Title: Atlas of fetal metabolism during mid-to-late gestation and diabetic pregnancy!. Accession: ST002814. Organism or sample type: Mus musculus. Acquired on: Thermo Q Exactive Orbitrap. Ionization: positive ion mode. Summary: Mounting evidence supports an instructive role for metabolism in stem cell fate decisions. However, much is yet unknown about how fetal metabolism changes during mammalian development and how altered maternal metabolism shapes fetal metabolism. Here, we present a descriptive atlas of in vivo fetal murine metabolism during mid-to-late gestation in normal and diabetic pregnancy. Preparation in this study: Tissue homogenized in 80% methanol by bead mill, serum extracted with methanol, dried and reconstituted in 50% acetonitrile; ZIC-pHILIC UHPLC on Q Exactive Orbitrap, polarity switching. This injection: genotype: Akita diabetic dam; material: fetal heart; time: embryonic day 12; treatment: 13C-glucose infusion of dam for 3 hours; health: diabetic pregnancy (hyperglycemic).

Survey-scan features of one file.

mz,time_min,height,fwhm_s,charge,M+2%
415.2103,13.07,5.7e3,99,-,-
278.2108,13.07,5.6e3,88,-,-
175.0576,13.13,1.1e5,26,-,-
175.1457,13.13,7.5e4,20,-,-
212.1053,13.13,6.2e4,313,-,-
212.0130,13.13,5.5e4,33,-,-
175.1822,13.13,5.4e4,26,-,-
175.1407,13.13,2.8e4,16,-,-
212.0494,13.13,1.6e4,86,-,-
179.0902,13.13,1.3e4,26,-,-
125.0379,13.13,1.2e4,443,-,-
157.1698,13.13,1.1e4,80,-,-
198.0971,13.13,9.1e3,20,-,-
281.2661,13.13,7.9e3,92,-,-
284.1961,13.13,7.0e3,60,-,-
159.1015,13.13,6.8e3,95,-,-
211.1691,13.13,6.5e3,299,-,-
156.1382,13.13,6.1e3,69,-,-
204.1594,13.13,5.1e3,74,-,-
188.0916,13.18,8.6e3,462,-,-
236.1122,13.18,6.6e3,323,-,-
190.9571,13.18,4.8e3,30,-,-
143.0484,13.18,4.5e3,51,-,-
336.9139,13.24,1.1e4,20,-,-
118.0730,13.24,7.0e3,70,-,-
200.1834,13.24,6.8e3,323,-,-
277.0874,13.24,6.1e3,65,-,-
314.1785,13.24,6.0e3,161,-,-
186.9116,13.24,5.9e3,23,-,-
206.1390,13.24,5.5e3,43,-,-
137.0708,13.29,2.0e5,26,1,-
212.1305,13.29,6.0e4,23,-,-
174.1487,13.29,7.2e3,350,-,-
320.2172,13.35,4.1e4,50,-,-
255.0970,13.35,2.1e4,43,-,-
321.2205,13.35,1.5e4,44,-,-
266.9142,13.35,7.7e3,67,-,-
306.1804,13.35,4.2e3,20,-,-
326.2372,13.40,2.3e4,44,-,-
244.9325,13.40,7.4e3,123,-,-
132.0767,13.40,4.9e3,59,-,-
276.0534,13.40,4.7e3,30,-,-
244.2266,13.40,4.5e3,24,-,-
223.9859,13.40,4.4e3,27,-,-
212.0686,13.46,1.0e4,72,-,-
322.2237,13.46,1.0e4,40,-,-
189.1076,13.46,9.9e3,31,-,-
193.0015,13.46,8.1e3,269,-,-
124.0410,13.46,7.7e3,17,-,-
323.2274,13.46,7.4e3,37,-,-
100.0396,13.46,5.4e3,58,-,-
142.9384,13.46,4.8e3,43,-,-
131.0814,13.46,4.2e3,20,-,-
153.0505,13.52,5.4e3,114,-,-
322.9092,13.52,5.2e3,30,-,-
388.1955,13.52,5.1e3,165,-,-
296.9174,13.52,4.0e3,21,-,-
376.0166,13.52,3.9e3,28,-,-
211.1165,13.57,3.5e4,28,-,-
190.1316,13.57,2.3e4,28,-,-
400.2226,13.57,1.1e4,24,-,-
233.0983,13.57,1.1e4,24,-,-
216.1955,13.57,5.7e3,69,-,-
158.9218,13.57,5.6e3,62,-,-
245.1491,13.57,4.7e3,35,-,-
362.0219,13.57,4.1e3,24,-,-
395.9975,13.57,4.0e3,34,-,-
144.1129,13.63,1.7e4,28,-,-
189.0643,13.63,9.2e3,17,-,-
189.1229,13.63,7.8e3,127,-,-
118.0503,13.63,5.7e3,97,-,-
104.0427,13.63,4.4e3,27,-,-
272.0323,13.69,5.3e3,44,-,-
78.9562,13.69,4.6e3,28,-,-
316.2839,13.69,4.0e3,31,-,-
165.0703,13.74,7.8e3,422,-,-
227.1385,13.74,4.9e3,93,-,-
183.9745,13.74,4.7e3,24,-,-
256.2264,13.74,4.5e3,25,-,-
212.0150,13.80,3.4e4,28,-,-
112.0759,13.80,5.7e3,293,-,-
118.0820,13.80,4.9e3,215,-,-
166.1436,13.80,4.4e3,45,-,-
216.1592,13.86,6.4e3,277,-,-
137.0248,13.86,5.3e3,70,-,-
218.1019,13.86,4.3e3,52,-,-
262.8876,13.92,1.2e5,28,-,-
279.9142,13.92,6.9e4,32,-,-
284.8695,13.92,6.3e4,28,-,-
306.8514,13.92,2.4e4,28,-,-
325.8958,13.92,2.1e4,28,-,-
473.9752,13.92,1.4e4,24,-,-
366.9099,13.92,1.1e4,24,-,-
514.8572,13.92,1.0e4,14,-,-
495.9570,13.92,9.9e3,24,-,-
278.8613,13.92,8.6e3,24,-,-
328.8330,13.92,7.6e3,17,-,-
347.8777,13.92,6.4e3,28,-,-
303.9018,13.92,5.7e3,17,-,-
94.0655,13.92,4.7e3,35,-,-
274.9587,13.98,1.1e5,28,-,-
212.1244,13.98,2.1e4,21,-,-
469.0197,13.98,1.9e4,28,-,-
360.9054,13.98,1.4e4,28,-,-
300.8432,13.98,1.0e4,21,-,-
344.9280,13.98,9.0e3,24,-,-
316.9273,13.98,8.9e3,25,-,-
382.8869,13.98,7.6e3,17,-,-
322.8253,13.98,4.9e3,14,-,-
325.8833,13.98,4.8e3,17,-,-
124.0411,14.04,8.6e3,56,-,-
320.9278,14.04,6.9e3,28,-,-
230.1745,14.04,4.1e3,59,-,-
142.9384,14.15,4.8e3,21,-,-
199.9897,14.15,3.8e3,35,-,-
212.1759,14.21,3.9e4,24,-,-
212.1405,14.21,1.1e4,14,-,-
232.1903,14.27,4.9e3,87,-,-
337.8982,14.33,2.1e5,25,-,-
342.8536,14.33,5.9e4,28,-,-
359.8802,14.33,5.9e4,28,-,-
548.9859,14.33,1.0e4,25,-,-
396.8934,14.33,1.0e4,25,-,-
462.8534,14.33,8.6e3,18,-,-
408.7995,14.33,8.0e3,17,-,-
468.8576,14.33,7.2e3,21,-,-
380.8096,14.33,5.5e3,21,-,-
406.2218,14.33,5.0e3,18,-,-
213.1845,14.33,4.2e3,35,-,-
80.0500,14.33,4.1e3,25,-,-
354.9248,14.39,1.5e5,28,-,-
364.8355,14.39,5.7e4,25,-,-
386.8172,14.39,2.2e4,28,-,-
400.8944,14.39,1.9e4,28,-,-
203.0063,14.39,1.7e4,282,-,-
405.8496,14.39,1.2e4,28,-,-
416.8716,14.39,1.1e4,28,-,-
553.9415,14.39,8.8e3,25,-,-
392.2865,14.39,5.7e3,120,-,-
279.0927,14.39,5.3e3,31,-,-
275.0578,14.39,4.7e3,72,-,-
221.0737,14.39,4.5e3,35,-,-
342.1691,14.39,3.7e3,35,-,-
260.0101,14.45,5.5e3,158,-,-
399.8449,14.45,5.1e3,14,-,-
575.9228,14.45,4.7e3,14,-,-
342.2014,14.50,4.5e3,38,-,-
244.2265,14.50,4.5e3,17,-,-
198.0166,14.56,5.1e3,89,-,-
218.1018,14.56,4.1e3,31,-,-
143.0483,14.62,5.5e3,164,-,-
175.1076,14.68,5.2e3,28,-,-
204.1594,14.68,4.5e3,38,-,-
187.1439,14.68,4.4e3,44,-,-
156.1381,14.68,4.4e3,24,-,-
142.9384,14.68,4.2e3,41,-,-
166.0642,14.73,2.1e4,439,-,-
496.8377,14.73,6.0e3,14,-,-
159.1014,14.73,5.3e3,34,-,-
206.1390,14.73,5.2e3,72,-,-
240.0476,14.73,4.8e3,28,-,-
102.0132,14.73,4.4e3,24,-,-
212.1261,14.79,5.5e4,41,-,-
434.8910,14.79,3.6e4,24,-,-
212.1364,14.79,2.8e4,27,-,-
417.8644,14.79,1.6e4,27,-,-
439.8469,14.79,1.3e4,24,-,-
497.8870,14.79,1.0e4,27,-,-
124.0410,14.79,9.6e3,51,-,-
180.0864,14.79,6.8e3,313,-,-
444.8017,14.79,6.3e3,17,-,-
124.0039,14.79,5.8e3,272,-,-
222.9207,14.85,8.6e3,293,-,-
201.1233,14.85,5.7e3,110,-,-
201.1481,14.85,4.7e3,17,-,-
180.9038,14.90,4.7e3,48,-,-
100.0396,14.96,5.2e3,130,-,-
207.0591,14.96,5.0e3,71,-,-
80.0500,14.96,4.8e3,41,-,-
297.1590,14.96,3.9e3,41,-,-
201.9727,15.01,9.3e3,286,-,-
394.1882,15.01,6.0e3,89,-,-
252.0481,15.01,5.6e3,177,-,-
171.0882,15.01,5.5e3,79,-,-
121.9731,15.01,5.3e3,20,-,-
138.0661,15.01,4.7e3,90,-,-
275.0904,15.07,2.6e4,292,1,-
217.9496,15.07,1.5e4,282,-,-
220.9190,15.07,5.1e3,31,-,-
172.1097,15.07,4.8e3,34,-,-
212.9855,15.07,4.7e3,96,-,-
212.0748,15.13,2.2e4,48,-,-
163.0326,15.13,2.2e4,320,-,-
118.0725,15.13,6.6e3,301,-,-
376.0168,15.13,4.7e3,92,-,-
230.1745,15.13,4.7e3,51,-,-
335.1570,15.13,4.2e3,20,-,-
234.0369,15.13,4.1e3,31,-,-
354.0349,15.19,1.3e4,293,-,-
399.1433,15.19,5.0e3,51,-,-
212.1760,15.25,4.5e4,44,-,-
274.0564,15.25,2.9e4,292,-,-
154.9900,15.25,1.7e4,236,-,-
156.9904,15.25,8.9e3,310,-,-
220.9248,15.25,6.2e3,263,-,-
123.0071,15.25,5.3e3,90,-,-
272.0323,15.25,5.0e3,86,-,-
202.9180,15.25,4.2e3,24,-,-
212.1298,15.30,6.4e4,31,1,-
212.0559,15.30,3.8e4,31,-,-
240.1703,15.30,6.2e3,277,-,-
110.0603,15.36,4.9e3,100,-,-
220.1326,15.36,4.6e3,41,-,-
223.9860,15.42,6.0e3,100,-,-
201.1233,15.42,5.1e3,44,-,-
277.0874,15.42,4.5e3,41,-,-
136.9461,15.42,4.3e3,34,-,-
137.0807,15.42,4.0e3,27,-,-
212.1780,15.47,3.9e4,37,-,-
212.0686,15.47,1.1e4,129,-,-
212.1205,15.47,1.1e4,20,-,-
124.0409,15.47,8.3e3,17,-,-
156.1494,15.47,4.3e3,58,-,-
212.0140,15.53,4.4e4,24,-,-
141.0507,15.53,3.5e4,330,-,-
145.1082,15.53,2.0e4,37,-,-
278.2109,15.53,4.8e3,34,-,-
118.0516,15.53,4.6e3,14,-,-
290.0339,15.59,2.7e4,300,-,-
120.1020,15.59,1.5e4,198,-,-
158.9218,15.59,5.2e3,109,-,-
164.0496,15.59,3.9e3,20,-,-
212.1161,15.64,2.2e4,144,-,-
238.8979,15.64,5.7e3,37,-,-
175.9897,15.64,5.2e3,129,-,-
213.0637,15.64,5.0e3,34,-,-
104.0591,15.64,4.9e3,37,-,-
121.9731,15.64,4.7e3,17,-,-
287.2209,15.64,4.0e3,34,-,-
684.3415,15.64,4.0e3,17,-,-
242.9990,15.70,8.0e3,279,-,-
240.0476,15.70,6.1e3,143,-,-
277.9569,15.70,5.0e3,72,-,-
205.1181,15.70,4.8e3,51,-,-
187.1439,15.70,4.5e3,24,-,-
155.9900,15.70,4.4e3,47,-,-
258.9283,15.70,4.2e3,37,-,-
123.0404,15.75,7.3e4,612,1,-
104.0822,15.75,1.6e4,51,-,-
202.0683,15.75,1.0e4,239,-,-
130.0975,15.75,8.6e3,72,-,-
227.1999,15.75,6.1e3,31,-,-
279.0926,15.75,5.7e3,41,-,-
251.0540,15.75,5.2e3,174,-,-
334.0478,15.75,4.9e3,34,-,-
276.0536,15.75,4.6e3,122,-,-
306.1805,15.75,4.5e3,51,-,-
189.1230,15.75,4.4e3,20,-,-
209.0688,15.87,1.4e4,256,-,-
212.0471,15.87,8.9e3,27,-,-
450.0097,15.87,7.5e3,177,-,-
195.9739,15.92,6.8e3,239,-,-
204.1594,15.92,6.6e3,173,-,-
253.9663,15.92,5.6e3,44,-,-
123.0071,15.92,5.4e3,98,-,-
212.0588,15.98,6.6e4,71,-,-
212.0780,15.98,1.8e4,260,-,-
275.0577,15.98,4.9e3,37,-,-
212.0720,16.03,2.2e4,51,-,-
212.1203,16.03,1.0e4,54,-,-
144.0428,16.03,5.4e3,194,-,-
197.0085,16.09,1.3e4,289,-,-
212.1083,16.15,2.4e4,300,-,-
250.9937,16.15,1.2e4,190,-,-
217.0068,16.15,6.1e3,68,-,-
234.0645,16.15,4.5e3,171,-,-
297.9594,16.21,2.0e4,229,-,-
220.9190,16.21,5.8e3,139,-,-
206.1388,16.21,5.3e3,149,-,-
280.9831,16.21,4.7e3,68,-,-
172.1096,16.21,4.3e3,51,-,-
340.0284,16.26,1.0e4,296,-,-
254.0630,16.26,9.3e3,222,-,-
314.0485,16.26,7.3e3,207,-,-
202.9178,16.26,5.6e3,68,-,-
245.1492,16.26,4.7e3,27,-,-
260.0101,16.26,4.7e3,38,-,-
212.1789,16.32,4.3e4,17,-,-
212.1383,16.32,1.9e4,78,-,-
218.9839,16.32,1.2e4,299,-,-
223.9539,16.32,1.2e4,293,-,-
239.9318,16.32,1.0e4,300,-,-
418.8920,16.32,7.0e3,177,-,-
118.0504,16.32,5.2e3,126,-,-
153.0504,16.32,5.1e3,47,-,-
300.9227,16.38,8.2e3,156,-,-
214.1797,16.38,6.2e3,287,-,-
240.9976,16.38,5.9e3,171,-,-
334.0478,16.38,5.4e3,34,-,-
118.0057,16.38,5.3e3,41,-,-
198.0166,16.38,4.9e3,55,-,-
352.0459,16.38,4.3e3,24,-,-
245.0195,16.44,9.0e3,204,-,-
351.9364,16.44,8.1e3,184,-,-
118.0732,16.44,6.8e3,34,-,-
346.9811,16.44,5.8e3,129,-,-
154.0861,16.44,5.4e3,82,-,-
171.0880,16.44,5.0e3,41,-,-
279.0927,16.44,4.7e3,34,-,-
94.0655,16.44,4.3e3,68,-,-
187.1439,16.44,4.1e3,41,-,-
212.1252,16.49,3.5e4,24,-,-
198.0007,16.49,2.6e4,246,-,-
180.0026,16.49,8.6e3,166,-,-
270.1805,16.49,6.1e3,192,-,-
314.1784,16.49,5.4e3,109,-,-
212.1753,16.55,3.8e4,38,-,-
374.9026,16.55,7.3e3,208,-,-
304.9864,16.55,5.8e3,95,-,-
212.0623,16.61,5.9e4,24,-,-
291.0679,16.61,2.6e4,295,-,-
247.9824,16.61,1.3e4,198,-,-
221.0168,16.61,1.1e4,212,-,-
190.1437,16.61,7.5e3,273,-,-
102.0132,16.61,6.9e3,160,-,-
233.9673,16.61,6.0e3,139,-,-
102.0665,16.61,4.9e3,17,-,-
174.0759,16.61,4.6e3,17,-,-
258.1191,16.66,8.2e4,48,1,-
137.9837,16.66,5.1e4,316,-,-
212.1168,16.66,2.0e4,54,-,-
261.9454,16.66,9.0e3,280,-,-
199.9898,16.66,7.5e3,173,-,-
230.1745,16.66,5.0e3,85,-,-
281.9700,16.66,4.7e3,37,-,-
201.1483,16.66,4.4e3,48,-,-
536.1639,16.72,5.3e3,58,-,-
215.9731,16.77,2.4e4,194,-,-
174.0007,16.77,1.4e4,180,-,-
274.9930,16.77,1.2e4,184,-,-
260.9971,16.77,1.2e4,197,-,-
304.9360,16.77,8.1e3,267,-,-
325.9597,16.77,5.3e3,58,-,-
384.9046,16.77,5.2e3,143,-,-
263.9601,16.77,4.6e3,50,-,-
189.1229,16.77,4.5e3,75,-,-
406.2214,16.77,4.1e3,57,-,-
197.0166,16.83,5.5e4,215,-,-
219.9825,16.83,3.9e4,218,-,-
212.1364,16.83,2.2e4,95,-,-
294.0554,16.83,1.3e4,201,-,-
120.0237,16.83,1.0e4,253,-,-
156.0025,16.83,9.8e3,156,-,-
191.1276,16.83,5.9e3,105,-,-
226.1071,16.83,5.7e3,119,-,-
153.0505,16.83,5.0e3,27,-,-
110.0603,16.83,4.6e3,27,-,-
212.0596,16.89,6.3e4,27,-,-
122.0064,16.89,3.8e4,316,-,-
226.1796,16.89,5.2e3,57,-,-
227.1385,16.89,4.6e3,27,-,-
212.9855,16.89,4.5e3,34,-,-
138.0660,16.89,4.3e3,44,-,-
316.2836,16.89,3.9e3,41,-,-
143.0394,16.94,1.2e5,280,-,-
173.0167,16.94,1.2e4,153,-,-
179.0103,16.94,9.7e3,310,-,-
274.9434,16.94,8.9e3,180,-,-
251.9776,16.94,8.8e3,194,-,-
219.9708,16.94,8.4e3,183,-,-
162.0703,16.94,8.4e3,242,-,-
166.0861,16.94,6.1e3,273,-,-
282.9723,16.94,5.8e3,48,-,-
272.0324,16.94,5.3e3,109,-,-
188.0268,16.94,4.4e3,30,-,-
203.9933,17.00,6.8e3,173,-,-
394.1881,17.00,4.9e3,50,-,-
335.1568,17.00,4.4e3,40,-,-
273.9593,17.05,2.9e4,201,-,-
212.1162,17.05,2.0e4,71,-,-
157.0283,17.05,1.2e4,432,-,-
239.9636,17.05,1.1e4,293,-,-
222.9459,17.05,6.8e3,183,-,-
223.9859,17.05,5.7e3,88,-,-
269.0040,17.05,5.6e3,112,-,-
199.9957,17.11,2.3e4,208,-,-
259.9622,17.11,6.8e3,146,-,-
359.9209,17.11,5.9e3,160,-,-
174.0132,17.11,5.8e3,61,-,-
168.0436,17.11,5.1e3,30,-,-
258.9282,17.11,4.6e3,44,-,-
422.8632,17.11,4.5e3,14,-,-
187.1439,17.11,4.4e3,24,-,-
216.0477,17.17,6.4e3,194,-,-
137.0248,17.17,4.8e3,98,-,-
232.1903,17.17,4.8e3,34,-,-
172.1097,17.17,4.7e3,27,-,-
119.0397,17.22,7.3e4,221,-,-
212.1280,17.22,6.5e4,146,-,-
212.0117,17.22,4.1e4,30,-,-
